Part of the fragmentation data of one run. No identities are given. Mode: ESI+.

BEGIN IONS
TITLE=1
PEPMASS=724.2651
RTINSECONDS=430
686.2263 20
685.2292 37
684.2352 33
683.2341 100
669.1934 6
668.2043 11
667.1970 19
611.1293 6
359.0456 10
349.0585 6
END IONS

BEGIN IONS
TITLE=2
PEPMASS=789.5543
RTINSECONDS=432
789.5505 79
505.2793 15
453.3444 13
417.3080 13
297.0955 58
279.0894 100
261.0691 13
252.0974 14
251.0928 17
233.0869 26
END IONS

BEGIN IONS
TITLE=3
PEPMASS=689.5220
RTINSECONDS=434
689.5172 100
687.5035 5
551.5461 4
411.1938 5
312.1263 4
288.2002 4
286.1768 11
273.1765 5
260.1752 5
231.2053 5
END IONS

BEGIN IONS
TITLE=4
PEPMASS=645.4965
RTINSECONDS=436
645.4919 100
642.4307 10
302.1848 6
288.1900 8
262.1754 6
260.1609 20
227.1432 8
175.0618 11
161.1397 8
151.1531 8
END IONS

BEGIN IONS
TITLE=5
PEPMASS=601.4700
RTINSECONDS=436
601.4662 100
599.0219 3
598.3980 7
434.4168 3
429.3039 4
288.1956 5
287.1953 4
261.1689 6
260.1692 22
197.0756 5
END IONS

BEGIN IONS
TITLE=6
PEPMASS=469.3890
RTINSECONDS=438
469.3859 100
453.3779 2
449.3154 2
426.3372 2
397.7726 2
294.0517 2
173.1106 2
172.1143 10
162.0958 2
116.0514 3
END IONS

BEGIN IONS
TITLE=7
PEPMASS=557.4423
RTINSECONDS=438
557.4378 100
555.4225 11
554.8726 8
554.3594 6
302.1735 9
301.1955 6
288.1930 10
256.0295 5
229.1553 5
180.0728 5
END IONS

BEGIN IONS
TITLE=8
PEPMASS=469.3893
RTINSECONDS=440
469.3846 100
466.3766 3
427.3629 2
266.0970 2
202.0903 2
173.1267 3
172.1185 16
128.1098 2
116.0486 3
85.0668 2
END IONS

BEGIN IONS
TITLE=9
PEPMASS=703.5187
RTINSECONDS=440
703.5129 100
592.3785 10
591.3901 19
479.2571 15
434.2857 12
350.1656 17
322.1689 31
304.1505 11
286.1714 11
190.1212 10
END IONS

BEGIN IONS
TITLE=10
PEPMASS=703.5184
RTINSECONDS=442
703.5084 100
591.3886 29
479.2596 16
350.1589 16
338.1172 6
323.1667 8
322.1665 11
304.1522 8
288.1904 8
260.1665 11
END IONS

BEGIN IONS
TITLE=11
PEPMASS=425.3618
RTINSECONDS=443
423.3244 100
419.9628 5
408.3078 6
407.2810 14
393.2498 4
391.2581 4
375.2172 4
175.0608 4
163.1435 4
126.9651 3
END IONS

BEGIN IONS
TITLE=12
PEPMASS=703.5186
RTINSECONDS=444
703.5123 100
592.3911 5
591.3853 18
480.2633 5
479.2656 19
350.1551 7
286.1848 7
260.1645 6
253.0697 4
190.1252 5
END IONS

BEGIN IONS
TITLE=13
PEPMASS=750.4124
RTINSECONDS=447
747.5121 10
711.3912 26
710.3761 44
709.3834 100
696.3375 12
407.2867 9
387.2156 17
289.2076 10
232.1367 9
122.0936 11
END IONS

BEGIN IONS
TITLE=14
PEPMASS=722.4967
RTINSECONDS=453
685.4365 39
663.4510 58
608.3968 37
607.3904 100
552.3322 33
551.3227 88
496.2644 47
495.2656 100
439.2033 57
383.1356 34
END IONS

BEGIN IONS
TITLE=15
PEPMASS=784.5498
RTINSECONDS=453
616.4297 10
607.3926 9
552.3337 15
551.3278 13
495.2581 8
439.2112 8
404.2814 9
124.0859 10
123.1026 25
122.0968 100
END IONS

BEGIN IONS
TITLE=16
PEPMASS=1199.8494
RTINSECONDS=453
686.4362 7
685.4349 12
539.3929 7
538.3976 28
537.3948 100
END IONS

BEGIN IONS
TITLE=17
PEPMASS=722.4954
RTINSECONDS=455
686.4503 7
685.4307 56
664.4595 9
663.4527 16
607.3921 33
551.3215 45
495.2625 100
440.2042 9
439.2012 44
383.1341 11
END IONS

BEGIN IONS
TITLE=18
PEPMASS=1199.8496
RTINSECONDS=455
686.4406 7
685.4311 15
539.3920 9
538.3965 29
537.3930 100
END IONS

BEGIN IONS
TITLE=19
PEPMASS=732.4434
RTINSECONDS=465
732.4431 100
677.3757 11
644.3434 11
527.2729 32
526.2685 50
470.2028 15
426.1891 12
258.1516 13
240.1390 12
191.1410 13
END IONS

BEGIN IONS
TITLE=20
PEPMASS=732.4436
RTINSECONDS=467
732.4385 100
677.3976 16
676.3646 41
527.2640 16
526.2683 65
459.2573 16
426.1623 13
403.2194 15
258.1548 20
191.1407 17
END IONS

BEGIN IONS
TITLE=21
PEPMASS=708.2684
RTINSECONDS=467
685.2537 9
670.2391 24
669.2294 51
668.2421 55
667.2369 100
651.2086 15
383.0820 12
333.0369 14
317.0413 8
299.0363 9
END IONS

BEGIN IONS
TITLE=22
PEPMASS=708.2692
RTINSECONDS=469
685.2551 15
669.2392 46
668.2460 30
667.2419 100
651.2141 21
433.1218 14
383.0853 15
335.0581 12
279.1174 11
260.1602 15
END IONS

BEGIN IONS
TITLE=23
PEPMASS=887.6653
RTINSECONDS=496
887.6552 100
776.5348 12
775.5259 20
663.3943 23
645.3875 14
326.0839 8
308.0731 23
307.0894 11
304.1921 12
197.9704 12
END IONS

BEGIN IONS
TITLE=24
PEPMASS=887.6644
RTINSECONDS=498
887.6533 100
776.5305 13
775.5272 28
664.3970 24
663.4092 23
551.2779 20
546.3322 9
495.2046 9
235.0877 10
207.1045 10
END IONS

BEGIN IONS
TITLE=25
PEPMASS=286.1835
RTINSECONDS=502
286.1859 70
240.2405 6
214.0896 15
200.0669 6
188.0733 22
186.0582 100
185.1725 7
176.0672 9
175.0635 53
174.0600 18
END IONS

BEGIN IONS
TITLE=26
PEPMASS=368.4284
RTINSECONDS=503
368.4278 100
325.3384 5
324.3227 19
301.2221 5
268.2692 10
END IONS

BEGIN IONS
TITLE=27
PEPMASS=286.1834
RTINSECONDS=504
286.1844 100
198.0972 22
189.0873 18
188.0690 24
187.0567 14
186.0574 96
176.0694 12
175.0638 66
147.0700 10
146.0614 26
END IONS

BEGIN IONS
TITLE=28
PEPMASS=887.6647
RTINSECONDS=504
887.6622 100
776.5359 20
775.5388 19
664.4174 16
663.4038 26
645.3934 11
321.3153 11
211.1523 11
205.0836 11
194.1251 12
END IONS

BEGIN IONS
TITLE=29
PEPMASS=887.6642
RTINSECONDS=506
887.6557 100
775.5354 31
664.4178 15
663.4033 33
645.3874 24
602.4407 9
552.2832 12
308.0919 10
261.0814 10
185.1366 9
END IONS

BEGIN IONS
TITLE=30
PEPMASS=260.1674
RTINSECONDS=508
260.1689 100
234.2587 5
212.1069 4
188.0659 14
186.0559 11
176.0685 14
175.0643 83
159.0616 8
147.0729 10
133.0531 5
END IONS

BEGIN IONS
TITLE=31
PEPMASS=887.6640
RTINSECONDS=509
887.6530 100
776.5504 16
775.5358 28
663.4139 17
646.3799 12
551.2721 16
447.3312 14
382.1650 15
365.2845 15
310.1027 11
END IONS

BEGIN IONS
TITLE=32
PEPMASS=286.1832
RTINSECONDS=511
286.1849 100
201.0775 15
188.0665 8
186.0575 68
175.0643 21
174.0511 7
170.0631 15
158.0636 15
147.0703 6
146.0583 13
END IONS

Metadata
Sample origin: Pseudomonas aeruginosa
Acquired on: microTOF LC
Genotype: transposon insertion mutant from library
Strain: PA14
Extract: ethyl acetate/methanol
Title: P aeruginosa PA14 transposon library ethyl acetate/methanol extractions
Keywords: proteomics
